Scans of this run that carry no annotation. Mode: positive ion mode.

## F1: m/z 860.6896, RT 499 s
184.0765 [1]
223.1351 [1]
369.3536 [2]
493.3894 [2]
559.4023 [2]
561.4159 [35]
563.4261 [3]
577.5212 [5]
587.4310 [5]
603.5341 [13]
698.6702 [2]
825.6550 [5]
825.6913 [2]
842.5926 [3]
842.6486 [1]
843.6243 [1]
843.6783 [6]
843.7166 [2]
860.6945 [100]

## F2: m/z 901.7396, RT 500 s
293.2125 [2]
294.2169 [1]
548.4741 [1]
549.4832 [1]
550.4949 [2]
573.4858 [4]
574.4903 [8]
575.5036 [1]
576.5080 [2]
578.5254 [1]
586.4575 [1]
602.4354 [1]
603.4592 [5]
604.4654 [11]
628.4643 [2]
629.4835 [5]
630.4805 [14]
744.5842 [1]
848.6825 [1]
866.6990 [7]
884.7034 [11]
901.7278 [100]

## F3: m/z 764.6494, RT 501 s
59.0630 [7]
161.1335 [4]
189.1623 [4]
315.1964 [7]
333.2075 [8]
351.2166 [17]
369.3500 [31]
370.3526 [4]
371.3554 [4]
397.3819 [100]
463.3366 [14]
465.3568 [46]
467.3727 [9]
491.3716 [76]
551.5048 [5]
575.5001 [5]
577.5153 [41]
579.5315 [14]
603.5330 [20]
669.5682 [5]
729.5709 [5]
747.6013 [43]

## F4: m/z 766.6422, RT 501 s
88.1129 [1]
147.1177 [1]
161.1331 [2]
317.2091 [1]
369.3512 [7]
383.3633 [2]
397.3821 [43]
398.3857 [2]
467.3697 [16]
493.3857 [22]
551.4989 [2]
577.5191 [14]
713.5879 [3]
731.5927 [8]
749.5941 [2]
749.6203 [2]
766.6475 [100]

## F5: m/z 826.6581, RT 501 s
184.0744 [6]
313.2763 [2]
369.3512 [4]
465.3103 [2]
465.3445 [2]
467.3490 [4]
487.3284 [3]
493.3947 [4]
525.3532 [2]
529.3894 [9]
553.3878 [22]
575.5023 [37]
605.5430 [3]
778.6010 [4]
791.6733 [2]
808.5690 [2]
808.6407 [2]
809.6255 [49]
815.6959 [13]
826.6604 [100]

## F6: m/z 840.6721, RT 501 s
184.0744 [2]
189.1247 [2]
369.3497 [3]
481.3651 [2]
507.3708 [2]
519.4058 [2]
541.3898 [5]
543.3953 [7]
567.4040 [12]
575.4992 [20]
577.5102 [2]
577.5204 [2]
579.5215 [1]
601.5125 [8]
605.5439 [3]
781.5865 [1]
781.6249 [3]
805.6494 [2]
822.7048 [5]
823.6389 [33]
823.7069 [4]
840.6722 [100]

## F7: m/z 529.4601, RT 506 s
57.0693 [1]
57.0768 [1]
147.0456 [4]
161.1027 [2]
165.0572 [13]
201.1280 [2]
203.1085 [8]
221.1059 [3]
221.1194 [7]
235.1707 [3]
259.1664 [29]
277.1795 [8]
370.3521 [8]
473.4059 [10]
527.7790 [3]
529.4573 [100]

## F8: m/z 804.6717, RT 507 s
102.1292 [2]
339.2872 [3]
369.3523 [3]
503.3716 [3]
505.3859 [50]
507.4103 [3]
531.3999 [43]
577.5142 [21]
603.5330 [5]
769.6318 [2]
786.6396 [2]
787.6393 [61]
804.6691 [100]

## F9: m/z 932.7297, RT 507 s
369.3537 [8]
551.5042 [4]
577.5162 [6]
597.4770 [7]
601.5163 [15]
602.5032 [4]
602.5301 [4]
603.5226 [15]
613.4783 [14]
614.4804 [10]
615.4919 [29]
616.5013 [9]
617.5099 [11]
619.5201 [13]
641.5057 [5]
755.6140 [9]
772.6226 [8]
773.6198 [12]
845.6784 [7]
879.7383 [45]
897.7412 [100]
915.7418 [16]

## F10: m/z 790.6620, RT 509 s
88.1137 [6]
184.0731 [7]
313.2747 [1]
369.3502 [1]
397.3800 [1]
463.3432 [1]
489.3596 [2]
491.3721 [4]
517.3897 [12]
551.5010 [4]
577.5169 [4]
601.5143 [1]
603.5356 [1]
605.5552 [1]
631.5629 [1]
730.6139 [1]
773.6258 [15]
790.6539 [100]

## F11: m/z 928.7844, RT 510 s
491.3735 [18]
531.4035 [17]
575.5015 [11]
577.5156 [11]
589.4824 [11]
599.4998 [50]
600.5085 [11]
601.5128 [30]
611.4656 [16]
613.4816 [34]
615.4963 [9]
629.4758 [17]
630.4781 [30]
631.4842 [42]
637.4810 [15]
771.6096 [9]
793.6307 [10]
811.6396 [8]
875.7103 [45]
893.7189 [100]
910.7415 [8]
911.7273 [43]

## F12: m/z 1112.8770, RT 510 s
301.2172 [5]
319.2266 [15]
369.3511 [100]
669.5590 [4]
687.5696 [27]
722.6066 [79]
1095.7168 [10]
1112.8719 [34]

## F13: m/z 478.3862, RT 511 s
88.1133 [100]
478.3875 [41]

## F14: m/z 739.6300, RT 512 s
59.0632 [9]
147.1177 [2]
161.1326 [2]
369.3513 [33]
370.3551 [57]
704.5658 [3]
722.5793 [2]
739.6266 [100]

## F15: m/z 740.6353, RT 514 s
59.0632 [7]
147.1182 [1]
161.1300 [1]
369.3507 [23]
370.3545 [29]
371.3570 [19]
439.3401 [2]
467.3713 [2]
579.5256 [1]
705.5688 [3]
723.5869 [1]
740.6327 [100]

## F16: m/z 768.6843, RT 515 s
88.1133 [23]
369.3506 [6]
383.3657 [3]
397.3861 [1]
467.3406 [1]
495.4047 [1]
579.5287 [2]
766.2102 [1]
768.6829 [100]

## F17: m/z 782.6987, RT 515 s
88.1136 [12]
102.1286 [100]
184.0731 [71]
351.1924 [7]
369.3499 [81]
370.3616 [7]
383.3784 [6]
397.3861 [16]
481.3866 [14]
482.3808 [7]
483.3658 [12]
509.3858 [35]
523.4736 [7]
551.4970 [12]
579.5310 [6]
607.5508 [8]
647.5466 [6]
669.5460 [7]
693.5684 [5]
747.5795 [10]
747.6329 [15]
765.6562 [6]

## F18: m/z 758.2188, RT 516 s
147.0658 [1]
149.0444 [1]
184.0737 [2]
207.0326 [1]
221.0843 [3]
225.0428 [1]
281.0503 [14]
295.1052 [1]
299.0625 [4]
326.9647 [1]
341.0196 [6]
355.0697 [6]
359.0254 [1]
369.3496 [1]
415.0367 [5]
429.0880 [9]
503.1064 [14]
741.1873 [1]
755.7740 [1]
758.2190 [100]

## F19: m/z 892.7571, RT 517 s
277.2151 [2]
339.2917 [1]
369.3506 [5]
477.3534 [1]
491.3688 [4]
563.5007 [15]
575.4654 [9]
577.5197 [2]
587.4620 [2]
589.4802 [5]
593.4324 [2]
599.4885 [1]
601.4813 [10]
603.5082 [1]
615.4944 [14]
733.5923 [13]
774.6700 [1]
839.7021 [3]
857.7175 [26]
875.6702 [4]
875.7063 [4]
892.7504 [100]

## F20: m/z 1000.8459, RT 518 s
88.1138 [5]
369.3516 [2]
575.5054 [1]
577.5178 [4]
601.5137 [2]
603.5319 [3]
605.5515 [2]
613.4822 [1]
623.4918 [2]
631.5664 [2]
701.5189 [1]
785.6323 [1]
895.7370 [2]
935.7187 [2]
940.6929 [1]
947.7580 [3]
965.7679 [4]
965.8404 [1]
983.6676 [1]
983.7936 [1]
997.6068 [1]
1000.8406 [100]

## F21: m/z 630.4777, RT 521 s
148.1394 [1]
193.1275 [1]
262.2518 [17]
264.2688 [2]
264.2911 [1]
280.2622 [3]
293.2085 [5]
294.2081 [1]
294.2275 [1]
311.2783 [1]
311.2950 [3]
369.3451 [4]
370.3593 [4]
373.0940 [3]
570.4565 [2]
595.5477 [4]
595.5773 [1]
612.6097 [2]
612.6254 [3]
613.4600 [5]
613.5820 [2]
630.4766 [100]

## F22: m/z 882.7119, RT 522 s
277.2167 [3]
369.3527 [1]
521.4581 [1]
551.5042 [2]
552.5039 [4]
553.5067 [3]
571.4701 [4]
573.4868 [5]
575.5045 [1]
585.4495 [6]
587.4645 [3]
589.4810 [3]
590.4849 [9]
591.4869 [10]
609.4513 [2]
611.4669 [6]
613.4803 [2]
722.6010 [2]
723.6035 [6]
847.7208 [17]
865.6899 [33]
882.7198 [100]

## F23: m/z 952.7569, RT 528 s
313.2705 [1]
541.3931 [1]
573.4891 [1]
575.5005 [22]
577.5143 [3]
599.5057 [2]
601.5153 [6]
605.4729 [1]
613.4749 [1]
623.5032 [1]
625.5159 [2]
631.4894 [2]
633.5052 [1]
637.4850 [3]
653.4712 [4]
655.4910 [4]
661.4789 [3]
679.4895 [5]
899.7121 [3]
917.7153 [15]
935.7264 [10]
952.7545 [100]

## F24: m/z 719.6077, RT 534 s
135.1147 [3]
147.1182 [4]
149.1318 [4]
161.1323 [4]
165.0918 [3]
175.1491 [6]
215.1849 [4]
316.1970 [4]
333.2078 [17]
334.2114 [13]
351.2101 [3]
369.3516 [95]
370.3549 [100]
383.3636 [9]
536.4384 [6]
537.4541 [11]
633.6498 [7]
684.5318 [4]
684.5515 [7]
701.5546 [4]
701.5850 [4]
702.5486 [57]

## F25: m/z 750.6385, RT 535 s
257.2249 [3]
301.2158 [5]
319.2264 [8]
369.3510 [16]
370.3538 [4]
397.3821 [100]
633.6426 [3]
715.5994 [11]
733.6130 [4]
750.6324 [72]

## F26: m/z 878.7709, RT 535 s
293.2099 [12]
549.4864 [5]
551.5017 [27]
587.4621 [3]
605.4756 [100]
843.7025 [7]
861.7159 [13]

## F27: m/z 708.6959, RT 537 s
59.0631 [12]
264.2652 [2]
367.3378 [7]
368.3402 [14]
369.3418 [12]
370.3527 [2]
381.3464 [1]
386.3530 [1]
387.3455 [1]
397.3810 [2]
409.3332 [2]
411.3437 [2]
435.3372 [2]
437.3599 [1]
549.4802 [1]
575.4933 [2]
575.5184 [1]
632.6344 [4]
650.6492 [1]
690.6815 [1]
691.6075 [1]
708.6931 [100]

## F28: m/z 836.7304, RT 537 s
243.2108 [3]
261.2195 [13]
369.3489 [7]
523.4696 [28]
545.4543 [30]
549.4880 [5]
563.4543 [4]
573.4820 [27]
591.4885 [3]
783.6779 [8]
801.6957 [100]
819.6957 [7]

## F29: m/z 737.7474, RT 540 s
59.0635 [16]
88.1135 [35]
147.1171 [2]
175.1493 [1]
215.1750 [2]
264.2665 [3]
301.2199 [2]
369.3507 [14]
370.3541 [17]
383.3661 [19]
384.3712 [31]
632.6334 [20]
650.6411 [9]
670.5815 [2]
702.5886 [4]
720.5175 [3]
720.5984 [6]
735.3538 [3]
737.7447 [100]

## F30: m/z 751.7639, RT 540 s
59.0633 [6]
88.1140 [12]
102.1291 [26]
147.1160 [4]
161.1344 [6]
243.2108 [4]
264.2689 [6]
319.2260 [6]
320.2321 [5]
338.2418 [4]
369.3513 [19]
370.3542 [21]
397.3828 [68]
398.3871 [100]
646.6477 [6]
674.5551 [5]
698.5925 [4]
702.5528 [9]
710.3891 [59]
716.6015 [14]
734.6126 [14]
751.7662 [49]

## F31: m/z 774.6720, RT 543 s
88.1138 [28]
161.1359 [1]
184.0734 [3]
346.1983 [1]
369.3486 [13]
389.2251 [1]
397.3738 [3]
397.3896 [4]
492.3740 [1]
501.4080 [1]
669.5553 [1]
697.5500 [2]
714.5430 [1]
714.5772 [2]
756.5322 [1]
756.6010 [1]
772.1158 [2]
774.6681 [100]

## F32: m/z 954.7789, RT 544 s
88.1136 [1]
463.3434 [1]
477.3563 [1]
543.4000 [1]
575.5067 [4]
577.5181 [29]
601.5164 [5]
603.5325 [6]
627.5334 [2]
633.5065 [3]
637.4802 [3]
653.4712 [2]
655.4883 [7]
657.5020 [2]
663.4980 [4]
681.5076 [7]
901.7154 [2]
903.7452 [1]
919.7408 [12]
937.7498 [9]
951.6834 [1]
954.7767 [100]

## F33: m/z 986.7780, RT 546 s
88.1137 [13]
102.1292 [12]
309.2172 [7]
339.2919 [7]
577.5135 [6]
601.5141 [5]
603.5304 [6]
623.4959 [11]
625.5187 [62]
637.4886 [4]
645.4924 [4]
647.4973 [7]
647.5190 [4]
649.5139 [21]
651.5284 [7]
695.4995 [6]
933.7716 [7]
950.8501 [5]
951.7388 [100]
968.7968 [6]
968.8461 [5]
969.7612 [25]

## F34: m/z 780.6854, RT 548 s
60.0825 [1]
88.1141 [1]
102.1289 [16]
223.0450 [1]
317.2094 [1]
369.3474 [6]
370.3526 [1]
397.3860 [1]
475.3169 [1]
507.3975 [1]
659.5203 [1]
685.5499 [1]
703.5657 [1]
720.5703 [1]
720.6309 [1]
721.4814 [1]
731.6099 [1]
745.5968 [2]
745.6360 [3]
763.6382 [2]
780.6804 [100]

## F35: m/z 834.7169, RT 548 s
277.2152 [13]
369.3511 [3]
521.4551 [5]
523.4711 [23]
535.4351 [6]
549.4893 [5]
561.4485 [46]
563.4627 [4]
577.5157 [9]
589.4799 [39]
817.6862 [100]
834.7119 [91]

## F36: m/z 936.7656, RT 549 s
277.2157 [2]
309.2214 [4]
575.5015 [62]
577.5096 [2]
589.4813 [3]
599.5016 [3]
601.5141 [3]
615.4939 [7]
616.4982 [2]
617.5071 [3]
619.5191 [2]
621.4855 [5]
625.5163 [5]
637.4800 [3]
639.4946 [3]
645.4866 [6]
663.4954 [4]
777.6485 [3]
901.7266 [58]
919.7330 [32]
936.7573 [100]

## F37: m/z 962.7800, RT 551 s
309.2222 [2]
339.2890 [1]
601.5159 [36]
603.5309 [2]
615.5000 [3]
616.5045 [1]
617.5057 [2]
623.4966 [2]
625.5145 [7]
645.4894 [4]
647.5007 [3]
651.5327 [2]
663.4902 [2]
803.6600 [2]
909.7390 [1]
927.7409 [45]
944.7567 [2]
945.7451 [11]
962.7691 [100]

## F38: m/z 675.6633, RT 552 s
360.3522 [29]
640.6273 [100]
675.6646 [12]

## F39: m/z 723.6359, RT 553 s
59.0629 [5]
147.1169 [2]
320.2310 [2]
365.3211 [2]
366.3247 [2]
367.3370 [8]
368.3396 [14]
369.3513 [12]
370.3547 [18]
371.3582 [2]
423.3459 [3]
424.3491 [3]
449.3653 [2]
450.3681 [1]
577.5145 [2]
578.5193 [6]
688.5687 [2]
705.5895 [1]
706.6024 [2]
711.5663 [4]
721.3049 [2]
723.6329 [100]

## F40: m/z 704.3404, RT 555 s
273.2558 [3]
301.2159 [5]
319.2281 [15]
365.3213 [5]
369.3510 [100]
370.3515 [6]
383.3293 [11]
687.5656 [30]

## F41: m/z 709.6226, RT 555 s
161.1316 [3]
303.2303 [3]
304.2346 [6]
305.2384 [5]
368.3369 [4]
369.3490 [37]
370.3541 [100]
371.3582 [99]
372.3603 [43]
674.5807 [53]
709.6190 [34]

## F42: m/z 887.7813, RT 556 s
277.2159 [12]
278.2189 [6]
575.5007 [15]
576.5051 [29]
578.5201 [4]
587.4631 [3]
588.4682 [7]
589.4806 [16]
590.4839 [31]
613.4800 [21]
614.4840 [46]
616.4985 [7]
852.7119 [3]
870.7210 [100]

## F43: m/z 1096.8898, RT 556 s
303.2307 [7]
367.3355 [9]
369.3509 [100]
391.2841 [10]
671.5733 [59]
706.6096 [50]
1096.8810 [37]

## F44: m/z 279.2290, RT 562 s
54.9915 [3]
67.0559 [3]
81.0736 [4]
88.1149 [9]
98.9761 [100]
116.9861 [7]
149.0238 [48]
158.0176 [3]
158.9963 [59]
159.0325 [34]
167.0383 [3]
173.0530 [8]
173.1286 [3]
177.0087 [14]
177.0428 [8]
201.0477 [27]
205.0884 [5]
219.0206 [4]
219.0536 [19]
219.0919 [5]
237.0635 [3]
279.2325 [7]

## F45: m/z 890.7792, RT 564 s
261.2209 [7]
573.4861 [18]
575.5005 [4]
577.5167 [32]
578.5198 [5]
579.5241 [6]
590.4836 [8]
591.4910 [13]
593.5053 [3]
599.5015 [23]
616.4997 [10]
617.5046 [15]
837.7283 [10]
855.7402 [100]
873.7422 [47]
890.7740 [60]

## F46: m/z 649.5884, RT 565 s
135.1161 [2]
149.1366 [1]
163.1453 [1]
179.1766 [1]
201.1609 [2]
205.1964 [2]
251.2076 [1]
259.2387 [2]
261.2319 [1]
261.2559 [1]
265.2465 [1]
275.2706 [1]
279.1931 [1]
279.2305 [12]
361.3141 [4]
368.3605 [3]
369.3556 [6]
371.3685 [10]
373.3110 [2]
387.3171 [1]
562.4077 [2]
649.5918 [100]

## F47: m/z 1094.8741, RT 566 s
301.2181 [3]
319.2268 [43]
369.3509 [59]
687.5677 [100]
704.5972 [17]
1094.8772 [48]

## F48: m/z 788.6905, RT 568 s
102.1289 [23]
184.0736 [4]
489.3909 [4]
491.4083 [6]
493.4238 [1]
515.4162 [2]
517.4291 [1]
519.4434 [1]
521.4562 [1]
547.4713 [1]
573.4846 [1]
575.4999 [3]
599.4979 [2]
601.5175 [5]
603.5345 [2]
771.6442 [2]
788.6830 [100]

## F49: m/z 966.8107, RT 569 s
311.2381 [3]
577.5181 [7]
603.5340 [16]
604.5355 [7]
605.5387 [5]
629.5532 [8]
647.4999 [4]
649.5151 [12]
651.5314 [5]
675.5280 [3]
931.7715 [100]
949.7740 [7]
966.8058 [97]

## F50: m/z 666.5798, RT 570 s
147.1161 [5]
161.1309 [7]
180.1451 [5]
203.1820 [5]
233.2241 [5]
245.2248 [5]
277.2156 [10]
278.2185 [10]
279.2259 [11]
295.2257 [15]
296.2320 [26]
297.2332 [20]
298.2404 [11]
367.3349 [5]
368.3398 [6]
369.3521 [87]
370.3551 [77]
371.3589 [85]
372.3622 [45]
384.3330 [6]
649.5862 [29]
666.5837 [100]

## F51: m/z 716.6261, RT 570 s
161.1307 [4]
243.2122 [3]
303.2321 [4]
369.3505 [13]
395.3661 [3]
397.3824 [100]
699.6069 [27]

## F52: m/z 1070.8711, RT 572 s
277.2157 [7]
295.2271 [40]
369.3515 [57]
663.5696 [100]
680.5934 [12]
1070.8645 [34]

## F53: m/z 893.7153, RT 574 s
261.2210 [4]
573.4849 [7]
574.4912 [11]
575.4995 [2]
576.5040 [4]
577.5146 [5]
578.5209 [9]
579.5311 [7]
580.5353 [14]
592.5041 [3]
593.5054 [3]
594.5137 [4]
601.5191 [7]
602.5225 [15]
604.5361 [4]
619.5224 [5]
620.5260 [4]
840.7474 [6]
858.7610 [70]
876.7618 [9]
893.7206 [100]

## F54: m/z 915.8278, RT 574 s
277.2166 [8]
278.2196 [4]
578.5214 [6]
601.5179 [7]
602.5212 [15]
603.5328 [11]
604.5374 [22]
613.4804 [8]
614.4855 [17]
615.4984 [24]
616.5011 [49]
617.5120 [11]
618.5167 [20]
642.5151 [5]
880.7440 [13]
898.7554 [100]

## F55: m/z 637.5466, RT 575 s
121.0992 [8]
135.1161 [4]
213.1616 [11]
215.1754 [5]
269.2069 [25]
369.3505 [100]
381.3641 [18]
383.3332 [4]
564.6168 [17]
620.6356 [29]
620.6492 [5]

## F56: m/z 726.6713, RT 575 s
88.1133 [100]
293.2093 [7]
312.2188 [10]
313.2262 [6]
369.3520 [21]
370.3542 [9]
371.3651 [14]
383.3376 [12]
383.3677 [13]
384.3352 [7]
397.3795 [36]
398.3875 [57]
399.3902 [42]
453.3936 [20]
467.4109 [20]
481.4298 [29]
495.4452 [9]
509.4550 [18]
537.4811 [15]
691.6249 [13]
691.6609 [14]
709.6127 [25]

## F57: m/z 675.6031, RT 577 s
109.1000 [1]
133.1025 [1]
135.1177 [2]
277.2123 [1]
279.2300 [3]
293.2294 [1]
359.2977 [2]
360.3508 [8]
365.3220 [3]
367.3376 [14]
368.3372 [21]
369.3530 [3]
371.2901 [2]
395.3545 [3]
395.3667 [1]
397.3789 [9]
411.3755 [1]
640.6279 [34]
658.6287 [1]
675.6006 [100]

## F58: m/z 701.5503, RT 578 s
147.1159 [3]
149.1316 [3]
161.1318 [3]
163.1494 [2]
175.1469 [3]
189.1622 [2]
233.2231 [2]
243.2086 [4]
247.2411 [3]
285.2213 [3]
301.2200 [3]
303.2321 [15]
317.2076 [2]
319.2245 [13]
333.2070 [27]
367.3351 [6]
368.3405 [6]
369.3505 [36]
383.3664 [52]
397.3800 [6]
399.3918 [9]
701.5583 [100]

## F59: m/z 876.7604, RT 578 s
369.3539 [9]
491.3717 [1]
561.4907 [1]
563.5029 [10]
563.5428 [1]
565.5216 [4]
575.4614 [2]
577.4698 [2]
577.4974 [9]
579.5094 [3]
589.4794 [7]
591.4874 [1]
591.5075 [2]
603.4930 [15]
617.5057 [8]
620.5322 [1]
733.5831 [2]
789.6240 [2]
841.7524 [4]
858.7413 [1]
859.7419 [21]
876.7587 [100]

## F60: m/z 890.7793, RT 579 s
279.2311 [2]
573.4877 [3]
575.5013 [23]
577.5175 [28]
579.5287 [6]
589.4818 [10]
591.4976 [43]
593.5119 [12]
599.5010 [5]
601.5175 [2]
603.5303 [5]
617.5126 [57]
619.5302 [3]
855.7374 [12]
873.7513 [57]
890.7746 [100]

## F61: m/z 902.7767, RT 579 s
277.2144 [4]
589.5165 [9]
591.5350 [8]
601.5103 [4]
603.5010 [16]
605.5164 [4]
607.5654 [2]
615.4966 [15]
617.5063 [4]
629.5104 [5]
853.7322 [3]
867.7454 [4]
885.7559 [62]
902.7719 [100]

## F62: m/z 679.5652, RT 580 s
241.0820 [21]
255.1344 [7]
258.2341 [7]
277.2162 [16]
295.2316 [25]
297.1445 [22]
311.2330 [11]
353.2123 [30]
369.3491 [37]
383.3677 [19]
384.3685 [25]
385.3699 [35]
397.3434 [46]
397.3672 [22]
411.3656 [7]
511.3677 [14]
567.4308 [22]
623.5007 [51]
661.4326 [12]
661.5633 [17]
662.5858 [16]
679.5585 [100]

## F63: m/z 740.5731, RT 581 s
369.3517 [100]
694.5619 [13]
723.5473 [3]
740.5718 [54]

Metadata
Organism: Rattus norvegicus
Treatment: ad libitum feeding
Time: 52 weeks of diet
Material: plasma
Feeding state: Fed
Method: reversed phase LC-QTOF
Genotype: low capacity runner
Study: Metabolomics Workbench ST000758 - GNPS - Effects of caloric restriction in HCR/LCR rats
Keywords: Metabolomics Workbench, ST000758, MS analysis
